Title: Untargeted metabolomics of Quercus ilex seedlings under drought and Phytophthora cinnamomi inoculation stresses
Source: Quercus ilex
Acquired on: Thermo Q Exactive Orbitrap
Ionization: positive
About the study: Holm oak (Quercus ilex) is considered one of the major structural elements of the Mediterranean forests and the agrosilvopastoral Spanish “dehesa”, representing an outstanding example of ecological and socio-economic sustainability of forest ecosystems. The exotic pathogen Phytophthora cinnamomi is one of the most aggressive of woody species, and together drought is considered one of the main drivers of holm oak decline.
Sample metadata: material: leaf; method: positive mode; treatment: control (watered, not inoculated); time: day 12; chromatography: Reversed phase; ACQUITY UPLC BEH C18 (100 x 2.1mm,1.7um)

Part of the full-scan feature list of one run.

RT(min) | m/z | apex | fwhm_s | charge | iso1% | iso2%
10.61 | 479.3489 | 6.3e6 | 5 | 1 | 28 | -
10.62 | 125.9861 | 9.3e6 | 14 | - | - | -
10.64 | 328.2606 | 5.2e6 | 4 | - | - | -
10.64 | 322.2713 | 1.9e6 | 3 | - | - | -
10.64 | 306.2786 | 1.4e6 | 5 | - | - | -
10.65 | 439.3564 | 4.5e6 | 3 | 1 | 31 | -
10.65 | 149.0230 | 3.1e6 | 10 | - | - | -
10.65 | 207.1741 | 2.7e6 | 4 | - | - | -
10.65 | 191.1791 | 1.4e6 | 4 | - | - | -
10.66 | 340.2155 | 5.7e6 | 3 | - | - | -
10.66 | 294.2190 | 3.7e6 | 3 | 1 | 25 | -
10.68 | 441.3723 | 5.9e6 | 3 | 1 | 33 | -
10.68 | 423.3615 | 4.1e6 | 3 | 1 | 35 | -
10.68 | 543.3350 | 3.6e6 | 3 | 1 | 36 | -
10.68 | 497.3388 | 1.3e6 | 4 | 1 | 34 | -
10.69 | 134.9962 | 9.9e6 | 206 | - | - | -
10.69 | 325.2710 | 5.1e6 | 5 | 1 | 18 | -
10.69 | 395.2762 | 1.2e6 | 3 | - | - | -
10.70 | 457.3493 | 7.7e6 | 5 | 1 | 28 | -
10.70 | 353.2657 | 6.5e6 | 3 | - | - | -
10.70 | 501.3755 | 3.9e6 | 5 | 1 | 32 | -
10.70 | 545.4016 | 1.8e6 | 5 | 1 | 35 | -
10.70 | 408.3678 | 1.7e6 | 3 | - | - | -
10.70 | 452.3938 | 1.2e6 | 4 | - | - | -
10.70 | 589.4277 | 1.2e6 | 5 | 1 | 33 | -
10.70 | 364.3415 | 1.1e6 | 4 | - | - | -
10.72 | 505.2532 | 2.8e6 | 3 | - | - | -
10.72 | 303.2314 | 1.2e6 | 4 | - | - | -
10.73 | 265.2522 | 7.9e6 | 2 | - | - | -
10.73 | 327.3362 | 4.2e6 | 3 | - | - | -
10.73 | 434.2185 | 4.0e6 | 3 | - | - | -
10.73 | 350.2534 | 3.8e6 | 3 | - | - | -
10.73 | 76.0640 | 2.9e6 | 3 | - | - | -
10.73 | 79.0752 | 2.4e6 | 39 | - | - | -
10.73 | 70.5685 | 1.9e6 | 2 | - | - | -
10.73 | 418.2024 | 1.6e6 | 3 | - | - | -
10.74 | 341.3524 | 3.6e6 | 3 | - | - | -
10.74 | 313.3205 | 3.3e6 | 3 | - | - | -
10.74 | 440.2356 | 3.1e6 | 3 | - | - | -
10.74 | 382.2029 | 2.5e6 | 3 | 1 | 24 | -
10.74 | 361.2343 | 2.3e6 | 3 | - | - | -
10.74 | 582.4123 | 2.3e6 | 4 | 1 | 35 | -
10.74 | 356.2792 | 2.0e6 | 3 | - | - | -
10.74 | 502.2058 | 1.9e6 | 3 | - | - | -
10.74 | 325.3215 | 1.7e6 | 3 | - | - | -
10.75 | 485.3598 | 3.1e6 | 3 | - | - | -
10.75 | 483.3808 | 2.8e6 | 3 | 1 | 31 | -
10.77 | 466.5340 | 2.2e6 | 2 | - | - | -
10.78 | 270.2788 | 9.0e6 | 3 | - | - | -
10.81 | 319.1941 | 1.7e6 | 2 | - | - | -
10.81 | 249.1846 | 1.3e6 | 3 | - | - | -
10.81 | 325.2111 | 1.3e6 | 2 | - | - | -
10.83 | 330.2763 | 4.7e6 | 3 | - | - | -
10.83 | 369.2971 | 3.4e6 | 3 | - | - | -
10.83 | 325.2709 | 3.1e6 | 3 | - | - | -
10.83 | 413.3231 | 2.8e6 | 3 | - | - | -
10.83 | 483.3806 | 2.3e6 | 6 | - | - | -
10.83 | 395.2552 | 1.2e6 | 3 | - | - | -
10.85 | 365.3022 | 1.4e6 | 3 | - | - | -
10.89 | 505.2533 | 2.1e6 | 4 | 1 | 22 | -
10.90 | 318.2765 | 3.6e6 | 3 | - | - | -
10.90 | 149.0059 | 1.2e6 | 21 | - | - | -
10.90 | 296.2945 | 1.1e6 | 3 | - | - | -
10.90 | 305.2449 | 1.0e6 | 5 | - | - | -
10.91 | 495.3803 | 2.4e6 | 3 | - | - | -
10.93 | 367.2814 | 1.6e6 | 4 | - | - | -
10.95 | 615.3860 | 2.8e6 | 3 | - | - | -
10.95 | 508.5811 | 1.3e6 | 4 | - | - | -
10.97 | 625.5870 | 2.3e6 | 2 | - | - | -
10.97 | 503.3700 | 1.8e6 | 3 | 1 | 33 | -
10.97 | 507.2691 | 1.1e6 | 4 | - | - | -
10.98 | 437.3232 | 3.1e6 | 2 | - | - | -
10.98 | 350.3025 | 3.0e6 | 2 | - | - | -
10.98 | 481.3492 | 2.9e6 | 3 | - | - | -
11.01 | 306.2764 | 4.0e6 | 3 | 1 | 21 | -
11.01 | 284.2945 | 1.9e6 | 3 | 1 | 19 | -
11.03 | 367.2152 | 1.6e6 | 3 | - | - | -
11.03 | 321.2097 | 1.3e6 | 3 | - | - | -
11.05 | 429.2396 | 4.7e6 | 3 | - | - | -
11.05 | 149.0230 | 4.3e6 | 56 | - | - | -
11.05 | 332.2920 | 3.1e6 | 3 | - | - | -
11.06 | 371.3151 | 2.2e6 | 2 | - | - | -
11.06 | 536.6122 | 1.5e6 | 4 | - | - | -
11.07 | 116.9815 | 1.1e6 | 21 | - | - | -
11.09 | 381.2971 | 6.2e6 | 3 | - | - | -
11.11 | 481.2837 | 2.5e6 | 2 | - | - | -
11.11 | 463.3540 | 1.1e6 | 4 | - | - | -
11.15 | 116.9820 | 1.2e6 | 17 | - | - | -
11.16 | 149.0059 | 1.3e6 | 35 | - | - | -
11.18 | 679.5477 | 4.2e6 | 3 | 1 | 45 | -
11.19 | 116.9822 | 1.1e6 | 8 | - | - | -
11.27 | 116.9901 | 1.1e6 | 38 | - | - | -
11.28 | 457.2707 | 2.2e6 | 8 | 1 | 26 | -
11.32 | 360.3232 | 5.1e6 | 3 | - | - | -
11.32 | 419.3149 | 3.4e6 | 8 | 1 | 31 | -
11.36 | 533.2847 | 1.2e6 | 6 | - | - | -
11.37 | 455.3125 | 2.5e6 | 8 | 1 | 34 | -
11.41 | 149.0169 | 1.2e6 | 39 | - | - | -
11.43 | 116.9815 | 1.2e6 | 23 | - | - | -
11.52 | 603.5426 | 1.8e6 | 2 | - | - | -
11.55 | 469.3283 | 9.1e6 | 3 | 1 | 32 | -
11.55 | 447.3450 | 1.2e6 | 8 | 1 | 29 | -
11.55 | 485.3024 | 1.1e6 | 3 | - | - | -
11.58 | 203.0524 | 9.7e6 | 147 | - | - | -
11.58 | 149.0059 | 1.6e6 | 21 | - | - | -
11.58 | 116.9816 | 1.3e6 | 19 | - | - | -
11.60 | 441.3333 | 3.4e6 | 3 | - | - | -
11.61 | 430.9132 | 2.0e6 | 117 | - | - | -
11.66 | 185.0418 | 2.8e6 | 221 | - | - | -
11.68 | 149.0182 | 1.6e6 | 58 | - | - | -
11.68 | 116.9901 | 1.3e6 | 20 | - | - | -
11.71 | 116.9818 | 1.4e6 | 19 | - | - | -
11.73 | 116.9818 | 1.5e6 | 23 | - | - | -
11.74 | 149.0059 | 1.5e6 | 19 | - | - | -
11.74 | 376.3544 | 1.4e6 | 3 | - | - | -
11.77 | 149.0174 | 1.5e6 | 47 | 1 | 18 | -
11.79 | 631.5741 | 7.4e6 | 3 | 1 | 42 | -
11.86 | 116.9901 | 1.3e6 | 15 | - | - | -
11.91 | 116.9816 | 1.6e6 | 31 | - | - | -
12.00 | 961.8031 | 5.6e6 | 3 | 1 | 63 | -
12.03 | 569.3806 | 5.6e6 | 3 | 1 | 37 | -
12.05 | 685.4349 | 7.0e6 | 3 | 1 | 44 | -
12.05 | 492.4405 | 2.9e6 | 3 | - | - | -
12.05 | 722.5264 | 2.4e6 | 3 | - | - | -
12.05 | 663.4525 | 1.4e6 | 3 | - | - | -
12.05 | 116.9901 | 1.3e6 | 12 | - | - | -
12.08 | 929.8245 | 2.5e6 | 3 | - | - | -
12.08 | 116.9822 | 1.4e6 | 4 | - | - | -
12.16 | 149.0060 | 1.5e6 | 35 | - | - | -
12.17 | 217.0680 | 1.3e6 | 143 | - | - | -
12.18 | 424.8962 | 2.6e6 | 119 | - | - | -
12.18 | 116.9901 | 1.3e6 | 12 | - | - | -
12.21 | 116.9821 | 1.1e6 | 5 | - | - | -
12.25 | 202.1799 | 4.5e6 | 132 | - | - | -
12.27 | 149.0062 | 1.6e6 | 20 | - | - | -
12.27 | 201.1006 | 1.1e6 | 49 | - | - | -
12.32 | 486.8666 | 1.1e6 | 108 | - | - | -
12.35 | 116.9900 | 1.3e6 | 22 | - | - | -
12.40 | 269.0969 | 1.3e6 | 103 | - | - | -
12.42 | 149.0179 | 1.7e6 | 59 | - | - | -
12.42 | 201.1193 | 1.3e6 | 110 | - | - | -
12.43 | 173.0782 | 5.8e6 | 147 | - | - | -
12.44 | 201.1012 | 1.2e6 | 29 | - | - | -
12.45 | 184.9731 | 6.4e6 | 120 | - | - | -
12.45 | 166.0613 | 3.7e6 | 96 | - | - | -
12.45 | 215.0523 | 3.2e6 | 144 | - | - | -
12.45 | 362.9258 | 2.9e6 | 115 | - | - | -
12.45 | 116.1432 | 2.4e6 | 135 | - | - | -
12.47 | 236.0713 | 2.0e6 | 147 | - | - | -
12.47 | 197.0782 | 1.4e6 | 145 | - | - | -
12.47 | 498.9005 | 1.3e6 | 108 | - | - | -
12.51 | 232.9171 | 2.7e6 | 96 | - | - | -
12.51 | 88.0755 | 1.3e6 | 187 | - | - | -
12.53 | 288.9217 | 8.8e6 | 122 | - | - | -
12.53 | 116.9817 | 1.4e6 | 11 | - | - | -
12.55 | 163.0128 | 2.5e6 | 131 | - | - | -
12.57 | 133.0023 | 2.8e6 | 138 | - | - | -
12.60 | 88.1119 | 7.4e6 | 141 | - | - | -
12.61 | 144.0324 | 2.0e6 | 98 | - | - | -
12.62 | 368.8918 | 1.1e6 | 78 | - | - | -
12.63 | 116.9818 | 1.6e6 | 14 | - | - | -
12.63 | 201.1004 | 1.3e6 | 23 | - | - | -
12.65 | 168.9955 | 2.2e6 | 73 | - | - | -
12.66 | 548.5031 | 9.7e6 | 4 | 1 | 38 | -
12.66 | 475.4139 | 2.4e6 | 4 | - | - | -
12.66 | 492.8836 | 1.9e6 | 111 | - | - | -
12.66 | 107.0490 | 1.6e6 | 3 | - | - | -
12.66 | 576.5346 | 1.5e6 | 3 | - | - | -
12.66 | 615.4290 | 1.1e6 | 3 | - | - | -
12.67 | 560.5031 | 1.9e6 | 3 | - | - | -
12.67 | 562.5191 | 1.8e6 | 4 | - | - | -
12.67 | 560.8710 | 1.2e6 | 115 | - | - | -
12.67 | 590.5496 | 1.1e6 | 3 | - | - | -
12.69 | 294.9386 | 4.9e6 | 126 | - | - | -
12.69 | 130.1589 | 1.9e6 | 136 | - | - | -
12.69 | 149.0059 | 1.6e6 | 29 | - | - | -
12.70 | 203.1132 | 1.5e6 | 98 | - | - | -
12.71 | 356.9089 | 3.8e6 | 120 | - | - | -
12.71 | 204.9568 | 1.4e6 | 115 | - | - | -
12.71 | 116.9902 | 1.2e6 | 11 | - | - | -
12.73 | 137.0657 | 3.9e6 | 94 | - | - | -
12.73 | 151.0813 | 3.0e6 | 87 | - | - | -
12.73 | 108.0806 | 2.2e6 | 134 | - | - | -
12.73 | 129.0300 | 2.1e6 | 89 | - | - | -
12.74 | 211.1302 | 1.5e6 | 144 | - | - | -
12.74 | 430.8622 | 1.3e6 | 88 | - | - | -
12.76 | 102.1276 | 9.9e6 | 141 | - | - | -
12.76 | 226.9001 | 1.7e6 | 85 | - | - | -
12.78 | 122.0962 | 2.6e6 | 138 | - | - | -
12.78 | 551.4428 | 1.8e6 | 4 | - | - | -
12.78 | 217.1043 | 1.3e6 | 147 | - | - | -
12.83 | 171.0989 | 1.8e6 | 91 | - | - | -
12.84 | 141.0884 | 1.6e6 | 117 | - | - | -
12.85 | 193.0555 | 1.2e6 | 79 | - | - | -
12.88 | 300.9045 | 2.1e6 | 91 | - | - | -
12.88 | 155.1040 | 1.2e6 | 90 | - | - | -
12.92 | 129.0520 | 7.2e6 | 130 | - | - | -
12.92 | 183.0989 | 5.9e6 | 58 | - | - | -
12.92 | 161.0293 | 5.5e6 | 96 | 1 | 13 | -
12.92 | 158.1537 | 2.0e6 | 140 | - | - | -
12.92 | 362.8748 | 1.6e6 | 89 | - | - | -
12.93 | 139.0728 | 4.5e6 | 58 | - | - | -
12.93 | 294.8877 | 2.0e6 | 91 | - | - | -
12.93 | 201.1015 | 1.3e6 | 27 | - | - | -
12.93 | 133.0302 | 1.1e6 | 30 | - | - | -
12.94 | 281.0477 | 2.0e6 | 131 | - | - | -
12.94 | 116.9816 | 1.7e6 | 21 | - | - | -
12.94 | 201.1004 | 1.2e6 | 37 | - | - | -
12.96 | 157.0833 | 3.9e6 | 119 | - | - | -
12.96 | 110.0085 | 1.6e6 | 69 | - | - | -
12.96 | 262.9067 | 1.6e6 | 52 | - | - | -
12.97 | 185.1145 | 7.5e6 | 83 | 1 | 10 | -
12.97 | 151.0449 | 4.5e6 | 95 | - | - | -
12.97 | 340.8930 | 1.3e6 | 75 | - | - | -
12.97 | 591.4951 | 1.1e6 | 3 | - | - | -
12.98 | 119.0188 | 3.6e6 | 87 | - | - | -
13.00 | 204.9183 | 3.2e6 | 76 | - | - | -
13.00 | 102.0090 | 2.8e6 | 76 | - | - | -
13.00 | 116.9810 | 2.8e6 | 19 | - | - | -
13.00 | 199.1303 | 1.9e6 | 83 | - | - | -
13.01 | 119.0551 | 6.3e6 | 82 | 1 | 14 | -
13.01 | 236.9445 | 4.2e6 | 81 | - | - | -
13.01 | 418.8793 | 1.7e6 | 109 | - | - | -
13.01 | 356.8578 | 1.1e6 | 45 | - | - | -
13.02 | 105.0395 | 5.6e6 | 89 | - | - | -
13.02 | 149.0056 | 3.3e6 | 11 | - | - | -
13.02 | 185.0057 | 1.9e6 | 76 | - | - | -
13.02 | 174.0609 | 1.8e6 | 77 | - | - | -
13.02 | 169.0832 | 1.1e6 | 108 | - | - | -
13.03 | 130.9649 | 1.3e6 | 11 | - | - | -
13.05 | 152.9469 | 7.2e6 | 118 | - | - | -
13.05 | 350.8922 | 2.5e6 | 94 | - | - | -
13.05 | 338.2319 | 1.4e6 | 101 | - | - | -
13.06 | 282.9047 | 4.0e6 | 22 | - | - | -
13.06 | 252.9604 | 2.1e6 | 65 | - | - | -
13.06 | 330.9410 | 1.6e6 | 10 | - | - | -
13.06 | 153.0429 | 1.3e6 | 64 | - | - | -
13.06 | 133.0397 | 1.2e6 | 81 | - | - | -
13.07 | 278.9698 | 4.8e6 | 10 | - | - | -
13.07 | 173.9846 | 3.9e6 | 9 | - | - | -
13.07 | 141.9583 | 3.0e6 | 8 | - | - | -
13.07 | 190.0384 | 2.9e6 | 15 | - | - | -
13.07 | 171.0331 | 2.0e6 | 51 | - | - | -
13.07 | 314.9309 | 1.7e6 | 14 | - | - | -
13.07 | 376.9013 | 1.3e6 | 7 | - | - | -
13.07 | 324.2166 | 1.1e6 | 17 | - | - | -
13.08 | 214.9173 | 4.2e6 | 10 | - | - | -
13.08 | 235.0850 | 3.5e6 | 12 | - | - | -
13.08 | 131.9750 | 3.4e6 | 23 | - | - | -
13.08 | 88.9523 | 2.2e6 | 14 | - | - | -
13.08 | 123.9825 | 1.9e6 | 18 | - | - | -
13.08 | 346.9571 | 1.7e6 | 14 | - | - | -
13.08 | 205.9875 | 1.6e6 | 51 | - | - | -
13.08 | 186.9809 | 1.3e6 | 18 | - | - | -
13.08 | 249.0643 | 1.1e6 | 12 | - | - | -
13.08 | 201.1174 | 1.1e6 | 58 | - | - | -
13.10 | 88.9908 | 5.4e6 | 16 | - | - | -
13.10 | 298.9150 | 3.4e6 | 12 | - | - | -
13.10 | 163.0274 | 3.1e6 | 20 | - | - | -
13.10 | 131.0014 | 2.2e6 | 17 | - | - | -
13.10 | 136.9539 | 1.7e6 | 19 | - | - | -
13.10 | 216.9792 | 1.2e6 | 61 | - | - | -
13.11 | 102.9701 | 6.7e6 | 17 | - | - | -
13.11 | 121.0170 | 6.7e6 | 17 | - | - | -
13.11 | 162.9913 | 6.4e6 | 16 | - | - | -
13.11 | 263.0799 | 4.4e6 | 12 | 1 | 10 | -
13.11 | 184.9853 | 3.6e6 | 18 | - | - | -
13.11 | 250.9920 | 3.1e6 | 10 | - | - | -
13.11 | 132.9828 | 2.7e6 | 22 | - | - | -
13.11 | 217.0744 | 1.9e6 | 15 | - | - | -
13.11 | 217.0381 | 1.9e6 | 12 | - | - | -
13.11 | 127.9639 | 1.8e6 | 15 | - | - | -
13.11 | 209.0331 | 1.7e6 | 15 | - | - | -
13.11 | 157.0018 | 1.6e6 | 15 | - | - | -
13.11 | 172.0323 | 1.5e6 | 50 | - | - | -
13.11 | 363.1110 | 1.5e6 | 13 | - | - | -
13.11 | 170.9776 | 1.4e6 | 16 | - | - | -
13.11 | 249.1007 | 1.3e6 | 13 | - | - | -
13.11 | 176.0227 | 1.2e6 | 14 | - | - | -
13.11 | 201.0061 | 1.1e6 | 16 | - | - | -
13.11 | 174.0284 | 1.1e6 | 61 | - | - | -
13.11 | 185.0311 | 1.1e6 | 15 | - | - | -
13.12 | 129.9796 | 9.2e6 | 20 | - | - | -
13.12 | 317.1147 | 7.5e6 | 14 | 1 | 20 | -
13.12 | 130.9874 | 7.1e6 | 26 | - | - | -
13.12 | 100.0755 | 6.1e6 | 15 | - | - | -
13.12 | 143.9588 | 5.5e6 | 21 | - | - | -
13.12 | 115.0752 | 5.4e6 | 37 | - | - | -
13.12 | 203.0588 | 5.3e6 | 13 | - | - | -
13.12 | 121.9870 | 4.5e6 | 21 | - | - | -
13.12 | 144.1017 | 3.7e6 | 22 | - | - | -
13.12 | 191.0224 | 3.4e6 | 13 | - | - | -
13.12 | 351.0989 | 2.6e6 | 14 | 1 | 19 | -
13.12 | 116.1069 | 2.3e6 | 87 | - | - | -
13.12 | 147.1014 | 2.0e6 | 19 | - | - | -
13.12 | 353.2449 | 1.9e6 | 11 | - | - | -
13.12 | 195.0175 | 1.5e6 | 17 | - | - | -
13.12 | 176.1279 | 1.2e6 | 20 | - | - | -
13.12 | 112.0756 | 1.2e6 | 15 | - | - | -
13.12 | 124.9757 | 1.1e6 | 18 | - | - | -
13.12 | 132.1017 | 1.1e6 | 83 | - | - | -
13.13 | 155.0291 | 4.8e6 | 11 | - | - | -
13.13 | 118.9635 | 1.5e6 | 16 | - | - | -
13.13 | 223.0487 | 1.4e6 | 16 | - | - | -
13.13 | 262.9159 | 1.3e6 | 10 | - | - | -
13.13 | 302.9634 | 1.2e6 | 8 | - | - | -
13.13 | 170.0960 | 1.1e6 | 23 | - | - | -
13.15 | 151.0161 | 5.5e6 | 17 | - | - | -
13.15 | 141.0500 | 5.2e6 | 10 | - | - | -
13.15 | 272.9063 | 4.4e6 | 23 | 1 | 17 | 63
13.15 | 302.9363 | 3.1e6 | 10 | - | - | -
13.15 | 127.0344 | 2.4e6 | 10 | - | - | -
13.15 | 162.0054 | 2.3e6 | 17 | - | - | -
13.15 | 148.1556 | 2.0e6 | 4 | - | - | -
13.15 | 149.8755 | 2.0e6 | 4 | - | - | -
13.15 | 117.5862 | 1.7e6 | 4 | - | - | -
13.15 | 228.9781 | 1.6e6 | 16 | - | - | -
13.15 | 152.0081 | 1.2e6 | 12 | - | - | -
13.16 | 270.9100 | 6.1e6 | 9 | - | - | -
13.16 | 116.9901 | 3.9e6 | 14 | - | - | -
13.16 | 217.0833 | 2.8e6 | 11 | - | - | -
13.16 | 145.9542 | 2.5e6 | 13 | - | - | -
13.16 | 136.9308 | 2.5e6 | 16 | - | - | -
13.16 | 685.4141 | 1.7e6 | 4 | 1 | 39 | -
13.16 | 179.9779 | 1.5e6 | 17 | - | - | -
13.16 | 238.8838 | 1.4e6 | 10 | - | - | -
13.16 | 324.8781 | 1.4e6 | 11 | - | - | -
13.16 | 306.9320 | 1.2e6 | 10 | - | - | -
13.17 | 149.0025 | 7.8e6 | 7 | - | - | -
13.17 | 181.0287 | 6.0e6 | 7 | - | - | -
13.17 | 167.0493 | 5.5e6 | 7 | - | - | -
13.17 | 186.9676 | 3.7e6 | 25 | - | - | -
13.17 | 209.9836 | 3.6e6 | 16 | - | - | -
13.17 | 135.0231 | 3.5e6 | 6 | - | - | -
13.17 | 647.4581 | 3.1e6 | 5 | 1 | 43 | -
13.17 | 111.0204 | 2.8e6 | 38 | - | - | -
13.17 | 143.9966 | 2.4e6 | 15 | - | - | -
13.17 | 304.9327 | 2.1e6 | 13 | - | - | -
13.17 | 121.0437 | 1.6e6 | 6 | - | - | -
13.17 | 140.0680 | 1.1e6 | 10 | - | - | -
13.18 | 132.9581 | 9.6e6 | 33 | - | - | -
13.18 | 151.9495 | 4.2e6 | 10 | 1 | 14 | 73
13.18 | 116.9823 | 3.2e6 | 4 | - | - | -
13.18 | 322.8815 | 2.2e6 | 9 | - | - | -
13.18 | 354.9076 | 1.6e6 | 7 | - | - | -
13.18 | 112.0069 | 1.3e6 | 14 | - | - | -
13.18 | 202.9703 | 1.3e6 | 9 | - | - | -
13.18 | 119.9818 | 1.1e6 | 5 | - | - | -
13.18 | 167.0128 | 1.1e6 | 16 | - | - | -
13.18 | 159.9901 | 1.0e6 | 16 | - | - | -
13.19 | 149.9526 | 7.8e6 | 10 | - | - | -
13.19 | 88.0836 | 5.5e6 | 151 | - | - | -
13.19 | 185.9744 | 5.0e6 | 9 | - | - | -
13.19 | 266.9339 | 4.0e6 | 21 | - | - | -
13.19 | 226.9465 | 2.5e6 | 8 | - | - | -
13.19 | 96.9624 | 2.0e6 | 9 | - | - | -
13.19 | 228.9456 | 1.7e6 | 9 | - | - | -
13.19 | 177.9573 | 1.6e6 | 14 | - | - | -
13.19 | 98.9594 | 1.3e6 | 9 | - | - | -
13.19 | 204.9762 | 1.1e6 | 14 | - | - | -
13.19 | 192.9236 | 1.1e6 | 9 | - | - | -
13.21 | 224.9498 | 4.8e6 | 8 | - | - | -
13.21 | 130.9650 | 1.7e6 | 14 | - | - | -
13.22 | 233.0095 | 6.7e6 | 16 | - | - | -
13.22 | 163.9873 | 6.1e6 | 19 | - | - | -
13.22 | 199.0109 | 2.8e6 | 17 | - | - | -
13.22 | 143.9503 | 2.5e6 | 10 | - | - | -
13.22 | 240.9258 | 1.7e6 | 15 | 1 | 19 | 73
13.22 | 214.9988 | 1.5e6 | 16 | - | - | -
13.22 | 298.9603 | 1.5e6 | 17 | - | - | -
13.22 | 208.0112 | 1.5e6 | 17 | - | - | -
13.22 | 178.9746 | 1.3e6 | 9 | - | - | -
13.23 | 214.9625 | 4.7e6 | 23 | - | - | -
13.23 | 225.9995 | 3.5e6 | 5 | - | - | -
13.23 | 238.9290 | 3.2e6 | 15 | - | - | -
13.23 | 131.9612 | 2.6e6 | 21 | - | - | -
13.23 | 90.9865 | 2.1e6 | 5 | - | - | -
13.23 | 116.9903 | 2.1e6 | 5 | - | - | -
13.23 | 164.9465 | 1.9e6 | 7 | - | - | -
13.23 | 258.0258 | 1.9e6 | 4 | - | - | -
13.23 | 246.9888 | 1.7e6 | 19 | - | - | -
13.23 | 201.9867 | 1.3e6 | 16 | - | - | -
13.23 | 370.9235 | 1.1e6 | 7 | - | - | -
13.24 | 235.0097 | 3.5e6 | 5 | - | - | -
13.24 | 123.0126 | 2.6e6 | 5 | - | - | -
13.24 | 162.9497 | 2.0e6 | 6 | - | - | -
13.24 | 166.0020 | 1.5e6 | 5 | - | - | -
13.24 | 244.9942 | 1.3e6 | 5 | - | - | -
13.24 | 320.9479 | 1.1e6 | 3 | - | - | -
13.24 | 202.9835 | 1.1e6 | 5 | - | - | -
13.26 | 214.9894 | 4.1e6 | 5 | - | - | -
13.26 | 156.9539 | 1.6e6 | 4 | - | - | -
13.26 | 247.0158 | 1.4e6 | 4 | - | - | -
13.26 | 138.9831 | 1.4e6 | 5 | - | - | -
13.27 | 148.9975 | 2.3e6 | 3 | - | - | -
13.28 | 182.9021 | 1.4e6 | 9 | - | - | -
13.30 | 192.0082 | 1.8e6 | 28 | - | - | -
13.31 | 120.9660 | 4.4e6 | 100 | - | - | -
13.31 | 153.0336 | 4.2e6 | 14 | - | - | -
13.31 | 205.0036 | 1.7e6 | 51 | - | - | -
